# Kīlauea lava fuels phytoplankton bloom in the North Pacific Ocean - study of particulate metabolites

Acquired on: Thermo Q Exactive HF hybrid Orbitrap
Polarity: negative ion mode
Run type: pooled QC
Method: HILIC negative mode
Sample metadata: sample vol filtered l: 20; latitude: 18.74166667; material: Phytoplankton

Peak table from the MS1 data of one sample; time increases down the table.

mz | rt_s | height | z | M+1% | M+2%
190.975 | 1142 | 2.2e5 | - | - | -
61.036 | 1142 | 1.8e5 | - | - | -
140.965 | 1142 | 1.1e5 | - | - | -
60.967 | 1143 | 2.8e5 | - | - | -
61.009 | 1143 | 1.1e5 | - | - | -
89.023 | 1143 | 9.1e4 | - | - | -
130.983 | 1143 | 5.6e4 | - | - | -
190.918 | 1144 | 2.4e5 | - | - | -
214.080 | 1144 | 2.0e5 | - | - | -
245.893 | 1144 | 7.5e4 | - | - | -
60.966 | 1145 | 3.4e5 | - | - | -
131.035 | 1145 | 1.5e5 | - | - | -
238.908 | 1146 | 9.9e4 | - | - | -
233.155 | 1146 | 6.5e4 | - | - | -
288.901 | 1146 | 6.3e4 | - | - | -
250.925 | 1148 | 8.7e4 | - | - | -
127.896 | 1148 | 6.8e4 | - | - | -
192.972 | 1149 | 9.2e4 | - | - | -
284.268 | 1149 | 9.2e4 | - | - | -
120.056 | 1151 | 1.1e5 | - | - | -
334.864 | 1153 | 1.1e5 | - | - | -
291.869 | 1154 | 8.0e4 | - | - | -
300.868 | 1154 | 7.1e4 | - | - | -
96.976 | 1154 | 5.2e4 | - | - | -
227.746 | 1155 | 1.5e5 | - | - | -
121.051 | 1155 | 1.3e5 | - | - | -
60.974 | 1155 | 1.1e5 | - | - | -
250.894 | 1155 | 1.1e5 | - | - | -
133.051 | 1155 | 1.1e5 | - | - | -
85.028 | 1155 | 7.3e4 | - | - | -
61.009 | 1156 | 1.1e5 | - | - | -
75.993 | 1157 | 3.0e5 | - | - | -
117.018 | 1158 | 9.4e4 | - | - | -
160.979 | 1159 | 9.1e4 | - | - | -
61.027 | 1159 | 2.4e5 | - | - | -
312.876 | 1159 | 9.4e4 | - | - | -
149.008 | 1159 | 4.9e4 | - | - | -
60.957 | 1160 | 1.8e5 | - | - | -
328.906 | 1161 | 5.7e4 | - | - | -
291.869 | 1163 | 9.4e4 | - | - | -
187.930 | 1163 | 8.5e4 | - | - | -
214.933 | 1164 | 9.5e4 | - | - | -
258.883 | 1165 | 9.6e4 | - | - | -
191.975 | 1165 | 7.9e4 | - | - | -
132.056 | 1166 | 3.2e5 | - | - | -
91.029 | 1166 | 2.8e5 | - | - | -
111.019 | 1166 | 1.2e5 | - | - | -
61.115 | 1167 | 2.9e5 | - | - | -
60.870 | 1167 | 2.6e5 | - | - | -
234.872 | 1168 | 1.1e5 | - | - | -
342.853 | 1168 | 1.1e5 | - | - | -
195.919 | 1168 | 8.8e4 | - | - | -
560.877 | 1168 | 8.6e4 | - | - | -
227.742 | 1169 | 1.4e5 | - | - | -
256.237 | 1169 | 1.2e5 | - | - | -
233.155 | 1169 | 6.4e4 | - | - | -
200.912 | 1170 | 9.2e4 | - | - | -
328.906 | 1170 | 8.4e4 | - | - | -
212.835 | 1170 | 7.9e4 | - | - | -
61.998 | 1171 | 1.1e5 | - | - | -
136.948 | 1171 | 8.4e4 | - | - | -
152.035 | 1171 | 8.2e4 | - | - | -
284.268 | 1171 | 7.6e4 | - | - | -
61.003 | 1172 | 1.9e5 | - | - | -
348.870 | 1172 | 1.3e5 | - | - | -
60.979 | 1173 | 1.4e5 | - | - | -
61.027 | 1174 | 2.2e5 | - | - | -
68.013 | 1174 | 1.5e5 | - | - | -
82.029 | 1174 | 1.3e5 | - | - | -
306.900 | 1174 | 1.1e5 | - | - | -
131.035 | 1174 | 9.8e4 | - | - | -
120.056 | 1174 | 8.4e4 | - | - | -
175.062 | 1174 | 7.9e4 | - | - | -
237.905 | 1175 | 1.3e5 | - | - | -
107.049 | 1175 | 8.0e4 | - | - | -
60.967 | 1175 | 3.2e5 | - | - | -
234.947 | 1175 | 9.8e4 | - | - | -
129.055 | 1175 | 8.5e4 | - | - | -
262.902 | 1175 | 8.3e4 | - | - | -
220.917 | 1176 | 6.3e4 | - | - | -
60.957 | 1177 | 2.0e5 | - | - | -
250.925 | 1177 | 9.6e4 | - | - | -
130.983 | 1177 | 7.0e4 | - | - | -
60.966 | 1178 | 2.7e5 | - | - | -
118.965 | 1179 | 2.7e5 | - | - | -
160.979 | 1181 | 8.8e4 | - | - | -
328.906 | 1181 | 7.2e4 | - | - | -
283.881 | 1183 | 1.7e5 | - | - | -
143.915 | 1183 | 1.1e5 | - | - | -
60.974 | 1184 | 1.0e5 | - | - | -
212.834 | 1184 | 7.6e4 | - | - | -
249.912 | 1184 | 7.3e4 | - | - | -
238.908 | 1185 | 8.3e4 | - | - | -
269.902 | 1185 | 7.3e4 | - | - | -
192.972 | 1185 | 6.3e4 | - | - | -
91.029 | 1187 | 2.4e5 | - | - | -
145.051 | 1187 | 2.2e5 | - | - | -
65.013 | 1187 | 2.0e5 | - | - | -
148.051 | 1187 | 1.9e5 | - | - | -
92.024 | 1187 | 1.8e5 | - | - | -
136.051 | 1187 | 1.1e5 | - | - | -
200.912 | 1187 | 9.7e4 | - | - | -
61.114 | 1188 | 3.0e5 | - | - | -
318.859 | 1188 | 2.0e5 | - | - | -
61.004 | 1188 | 1.3e5 | - | - | -
187.930 | 1188 | 9.2e4 | - | - | -
61.010 | 1189 | 1.0e5 | - | - | -
224.927 | 1189 | 7.8e4 | - | - | -
334.864 | 1190 | 1.3e5 | - | - | -
95.979 | 1190 | 1.1e5 | - | - | -
258.883 | 1190 | 1.0e5 | - | - | -
60.974 | 1191 | 1.0e5 | - | - | -
130.983 | 1191 | 5.8e4 | - | - | -
241.895 | 1191 | 8.5e4 | - | - | -
160.979 | 1192 | 1.0e5 | - | - | -
134.981 | 1193 | 2.1e5 | - | - | -
238.870 | 1196 | 1.1e5 | - | - | -
171.138 | 1196 | 9.9e4 | - | - | -
127.896 | 1196 | 9.9e4 | - | - | -
375.838 | 1196 | 4.8e4 | - | - | -
314.882 | 1198 | 1.7e5 | - | - | -
214.933 | 1198 | 8.9e4 | - | - | -
121.051 | 1199 | 1.3e5 | - | - | -
224.927 | 1199 | 7.6e4 | - | - | -
165.019 | 1199 | 7.3e4 | - | - | -
216.926 | 1199 | 7.2e4 | - | - | -
262.902 | 1199 | 7.1e4 | - | - | -
279.890 | 1200 | 1.3e5 | - | - | -
250.894 | 1200 | 9.1e4 | - | - | -
214.832 | 1201 | 6.8e4 | - | - | -
238.908 | 1201 | 6.4e4 | - | - | -
266.901 | 1202 | 7.4e4 | - | - | -
250.925 | 1203 | 7.5e4 | - | - | -
214.080 | 1204 | 2.3e5 | - | - | -
346.872 | 1204 | 1.6e5 | - | - | -
363.860 | 1204 | 1.1e5 | - | - | -
192.972 | 1204 | 9.0e4 | - | - | -
60.978 | 1205 | 1.2e5 | - | - | -
291.870 | 1207 | 9.3e4 | - | - | -
95.979 | 1207 | 8.5e4 | - | - | -
199.170 | 1208 | 9.4e4 | - | - | -
160.979 | 1209 | 9.2e4 | - | - | -
125.899 | 1210 | 1.9e5 | - | - | -
61.006 | 1210 | 1.1e5 | - | - | -
89.023 | 1210 | 6.3e4 | - | - | -
256.891 | 1211 | 1.4e5 | - | - | -
269.902 | 1211 | 6.3e4 | - | - | -
214.833 | 1213 | 7.2e4 | - | - | -
291.870 | 1213 | 7.0e4 | - | - | -
107.933 | 1214 | 1.3e5 | - | - | -
224.878 | 1214 | 1.1e5 | - | - | -
187.930 | 1214 | 8.7e4 | - | - | -
223.931 | 1215 | 7.6e4 | - | - | -
227.745 | 1216 | 1.4e5 | - | - | -
237.905 | 1216 | 1.2e5 | - | - | -
120.056 | 1216 | 1.0e5 | - | - | -
64.000 | 1216 | 8.7e4 | - | - | -
229.916 | 1216 | 7.6e4 | - | - | -
129.055 | 1216 | 7.2e4 | - | - | -
130.983 | 1216 | 6.2e4 | - | - | -
334.864 | 1217 | 9.9e4 | - | - | -
65.013 | 1217 | 8.1e4 | - | - | -
111.936 | 1217 | 6.1e4 | - | - | -
212.834 | 1218 | 8.3e4 | - | - | -
272.925 | 1219 | 1.9e5 | - | - | -
61.115 | 1220 | 3.3e5 | - | - | -
114.935 | 1224 | 3.6e5 | - | - | -
85.028 | 1224 | 1.0e5 | - | - | -
160.979 | 1224 | 8.9e4 | - | - | -
118.965 | 1224 | 3.2e5 | - | - | -
234.947 | 1224 | 1.1e5 | - | - | -
253.903 | 1224 | 1.0e5 | - | - | -
60.974 | 1224 | 9.5e4 | - | - | -
134.035 | 1225 | 1.4e5 | - | - | -
81.045 | 1225 | 1.2e5 | - | - | -
187.930 | 1225 | 7.1e4 | - | - | -
109.040 | 1226 | 3.4e5 | - | - | -
60.957 | 1226 | 2.3e5 | - | - | -
145.051 | 1226 | 2.0e5 | - | - | -
163.062 | 1226 | 1.6e5 | - | - | -
98.024 | 1226 | 1.5e5 | - | - | -
61.010 | 1226 | 1.5e5 | - | - | -
82.029 | 1226 | 1.2e5 | - | - | -
60.974 | 1226 | 1.1e5 | - | - | -
304.887 | 1226 | 8.6e4 | - | - | -
95.024 | 1226 | 7.9e4 | - | - | -
68.013 | 1227 | 1.3e5 | - | - | -
237.125 | 1227 | 7.7e4 | - | - | -
262.902 | 1227 | 6.7e4 | - | - | -
61.036 | 1228 | 1.9e5 | - | - | -
283.630 | 1228 | 8.1e4 | - | - | -
238.908 | 1230 | 8.8e4 | - | - | -
156.942 | 1231 | 1.9e5 | - | - | -
249.912 | 1231 | 8.8e4 | - | - | -
266.900 | 1231 | 6.5e4 | - | - | -
136.051 | 1233 | 2.4e5 | - | - | -
92.024 | 1233 | 2.3e5 | - | - | -
65.013 | 1233 | 2.1e5 | - | - | -
140.965 | 1233 | 1.3e5 | - | - | -
81.045 | 1233 | 1.1e5 | - | - | -
61.027 | 1234 | 2.2e5 | - | - | -
120.056 | 1234 | 1.6e5 | - | - | -
348.870 | 1234 | 1.4e5 | - | - | -
134.035 | 1234 | 1.3e5 | - | - | -
150.067 | 1234 | 7.0e4 | - | - | -
121.051 | 1236 | 1.4e5 | - | - | -
89.023 | 1236 | 6.1e4 | - | - | -
186.933 | 1237 | 1.4e5 | - | - | -
258.883 | 1237 | 8.4e4 | - | - | -
104.985 | 1238 | 7.1e4 | - | - | -
238.870 | 1239 | 6.5e4 | - | - | -
334.865 | 1240 | 9.9e4 | - | - | -
129.055 | 1240 | 6.5e4 | - | - | -
328.906 | 1240 | 6.5e4 | - | - | -
291.869 | 1241 | 1.1e5 | - | - | -
312.876 | 1241 | 9.7e4 | - | - | -
234.948 | 1241 | 1.1e5 | - | - | -
199.170 | 1241 | 9.6e4 | - | - | -
60.979 | 1241 | 8.7e4 | - | - | -
143.915 | 1241 | 7.7e4 | - | - | -
60.975 | 1242 | 1.3e5 | - | - | -
256.237 | 1242 | 9.9e4 | - | - | -
206.163 | 1242 | 6.7e4 | - | - | -
253.903 | 1243 | 1.1e5 | - | - | -
283.637 | 1244 | 9.3e4 | - | - | -
191.975 | 1244 | 8.5e4 | - | - | -
61.004 | 1245 | 1.6e5 | - | - | -
224.878 | 1245 | 1.1e5 | - | - | -
220.917 | 1245 | 9.2e4 | - | - | -
237.125 | 1245 | 8.7e4 | - | - | -
262.902 | 1245 | 8.7e4 | - | - | -
176.956 | 1247 | 1.9e5 | - | - | -
151.039 | 1247 | 6.6e4 | - | - | -
184.938 | 1248 | 3.2e5 | - | - | -
121.051 | 1248 | 1.8e5 | - | - | -
188.954 | 1248 | 1.5e5 | - | - | -
118.040 | 1248 | 1.3e5 | - | - | -
131.035 | 1248 | 1.3e5 | - | - | -
227.746 | 1248 | 1.2e5 | - | - | -
61.006 | 1248 | 8.1e4 | - | - | -
104.985 | 1248 | 6.3e4 | - | - | -
60.967 | 1249 | 3.1e5 | - | - | -
61.027 | 1249 | 2.2e5 | - | - | -
157.051 | 1249 | 9.3e4 | - | - | -
148.051 | 1250 | 1.7e5 | - | - | -
136.051 | 1250 | 1.4e5 | - | - | -
250.925 | 1250 | 1.0e5 | - | - | -
60.966 | 1251 | 3.1e5 | - | - | -
279.890 | 1251 | 1.5e5 | - | - | -
304.887 | 1251 | 9.2e4 | - | - | -
87.008 | 1251 | 6.8e4 | - | - | -
60.947 | 1252 | 1.8e5 | - | - | -
237.871 | 1252 | 7.7e4 | - | - | -
85.028 | 1253 | 1.0e5 | - | - | -
249.912 | 1254 | 1.1e5 | - | - | -
312.876 | 1254 | 8.8e4 | - | - | -
141.001 | 1255 | 1.4e5 | - | - | -
212.835 | 1255 | 4.9e4 | - | - | -
61.036 | 1256 | 1.7e5 | - | - | -
253.903 | 1256 | 9.7e4 | - | - | -
61.012 | 1256 | 8.3e4 | - | - | -
171.138 | 1258 | 9.6e4 | - | - | -
130.983 | 1258 | 9.4e4 | - | - | -
353.851 | 1258 | 8.8e4 | - | - | -
93.008 | 1258 | 8.9e4 | - | - | -
137.035 | 1258 | 6.4e4 | - | - | -
61.009 | 1259 | 1.3e5 | - | - | -
87.008 | 1259 | 8.3e4 | - | - | -
82.029 | 1262 | 1.3e5 | - | - | -
241.895 | 1262 | 1.1e5 | - | - | -
60.979 | 1262 | 9.3e4 | - | - | -
81.045 | 1262 | 7.8e4 | - | - | -
107.049 | 1262 | 7.3e4 | - | - | -
89.023 | 1262 | 6.8e4 | - | - | -
227.748 | 1263 | 9.4e4 | - | - | -
304.887 | 1263 | 8.3e4 | - | - | -
136.051 | 1264 | 2.6e5 | - | - | -
145.051 | 1264 | 2.5e5 | - | - | -
65.013 | 1264 | 2.3e5 | - | - | -
122.035 | 1264 | 2.1e5 | - | - | -
92.024 | 1264 | 1.9e5 | - | - | -
134.035 | 1264 | 1.8e5 | - | - | -
65.997 | 1264 | 1.5e5 | - | - | -
163.062 | 1264 | 1.5e5 | - | - | -
107.024 | 1264 | 1.2e5 | - | - | -
98.024 | 1264 | 1.0e5 | - | - | -
110.035 | 1264 | 9.9e4 | - | - | -
95.024 | 1264 | 9.2e4 | - | - | -
129.055 | 1264 | 7.9e4 | - | - | -
151.039 | 1264 | 4.9e4 | - | - | -
60.870 | 1265 | 3.5e5 | - | - | -
61.027 | 1265 | 2.0e5 | - | - | -
271.901 | 1265 | 1.0e5 | - | - | -
342.853 | 1265 | 9.1e4 | - | - | -
60.958 | 1266 | 1.0e5 | - | - | -
111.019 | 1266 | 8.3e4 | - | - | -
224.927 | 1267 | 7.7e4 | - | - | -
328.906 | 1268 | 8.1e4 | - | - | -
258.911 | 1269 | 1.0e5 | - | - | -
238.870 | 1270 | 1.1e5 | - | - | -
223.931 | 1271 | 6.4e4 | - | - | -
214.933 | 1272 | 1.3e5 | - | - | -
187.930 | 1272 | 9.0e4 | - | - | -
284.268 | 1272 | 8.6e4 | - | - | -
290.867 | 1272 | 6.2e4 | - | - | -
560.876 | 1272 | 5.9e4 | - | - | -
250.925 | 1273 | 9.5e4 | - | - | -
312.876 | 1273 | 8.7e4 | - | - | -
152.035 | 1274 | 9.3e4 | - | - | -
127.896 | 1274 | 7.0e4 | - | - | -
61.010 | 1274 | 1.3e5 | - | - | -
249.971 | 1274 | 1.0e5 | - | - | -
283.630 | 1274 | 7.7e4 | - | - | -
81.045 | 1275 | 1.5e5 | - | - | -
105.045 | 1275 | 1.3e5 | - | - | -
160.979 | 1275 | 8.9e4 | - | - | -
60.947 | 1276 | 1.8e5 | - | - | -
60.974 | 1276 | 1.2e5 | - | - | -
334.864 | 1276 | 1.0e5 | - | - | -
192.972 | 1276 | 8.4e4 | - | - | -
60.967 | 1277 | 3.3e5 | - | - | -
342.853 | 1279 | 9.8e4 | - | - | -
164.939 | 1280 | 2.2e5 | - | - | -
237.125 | 1280 | 8.9e4 | - | - | -
224.927 | 1280 | 5.8e4 | - | - | -
269.902 | 1281 | 6.9e4 | - | - | -
227.743 | 1282 | 1.3e5 | - | - | -
130.983 | 1282 | 1.1e5 | - | - | -
253.903 | 1282 | 1.1e5 | - | - | -
233.155 | 1282 | 9.8e4 | - | - | -
125.899 | 1283 | 2.1e5 | - | - | -
172.976 | 1283 | 1.1e5 | - | - | -
241.895 | 1283 | 1.1e5 | - | - | -
143.915 | 1283 | 8.5e4 | - | - | -
303.877 | 1283 | 6.4e4 | - | - | -
61.003 | 1284 | 1.3e5 | - | - | -
129.055 | 1284 | 7.7e4 | - | - | -
199.170 | 1284 | 7.1e4 | - | - | -
191.975 | 1284 | 6.4e4 | - | - | -
68.013 | 1285 | 2.2e5 | - | - | -
61.027 | 1285 | 2.0e5 | - | - | -
60.975 | 1285 | 1.0e5 | - | - | -
107.049 | 1285 | 7.9e4 | - | - | -
163.062 | 1286 | 9.6e4 | - | - | -
60.870 | 1287 | 2.9e5 | - | - | -
165.019 | 1288 | 9.3e4 | - | - | -
234.947 | 1288 | 7.7e4 | - | - | -
264.943 | 1289 | 9.8e4 | - | - | -
192.972 | 1290 | 7.0e4 | - | - | -
